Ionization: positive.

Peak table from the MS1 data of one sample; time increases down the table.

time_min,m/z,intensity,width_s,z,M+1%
11.37,143.955,2.6e1,4,-,-
11.37,470.223,5.1e1,9,-,-
11.37,141.958,4.1e1,10,-,-
11.37,1078.477,1.7e1,5,-,-
11.38,113.960,4.4e1,3,-,-
11.38,507.266,2.7e1,3,-,-
11.38,275.196,2.7e1,7,-,-
11.38,494.316,2.2e1,3,-,-
11.38,287.119,2.1e1,3,-,-
11.39,632.174,4.7e1,3,-,-
11.39,983.531,3.9e1,5,-,-
11.39,482.308,3.4e1,9,-,-
11.39,453.247,2.6e1,4,-,-
11.39,278.616,2.0e1,7,-,-
11.39,535.203,1.6e1,3,-,-
11.40,505.247,6.6e1,3,-,-
11.40,633.191,6.6e1,9,-,-
11.41,982.512,6.0e1,6,-,-
11.41,287.624,4.2e1,7,-,-
11.41,288.623,3.3e1,4,-,-
11.41,1009.476,2.4e1,6,-,-
11.41,1025.548,2.1e1,5,-,-
11.42,452.232,8.2e1,22,-,-
11.42,635.187,6.7e1,13,-,-
11.42,560.174,2.8e1,5,-,-
11.42,115.962,2.4e1,20,-,-
11.42,525.193,1.8e1,4,-,-
11.42,113.010,1.8e1,14,-,-
11.42,521.058,1.7e1,3,-,-
11.42,1024.571,4.6e1,9,-,-
11.42,548.282,3.1e1,4,-,-
11.43,500.262,5.9e1,11,-,-
11.43,412.207,4.6e1,4,-,-
11.43,547.287,4.5e1,4,-,-
11.43,546.764,2.8e1,4,-,-
11.43,574.238,2.3e1,3,-,-
11.43,955.530,2.1e1,3,-,-
11.43,603.229,2.0e1,6,-,-
11.44,523.343,6.5e1,5,-,-
11.44,1057.615,4.8e1,9,-,-
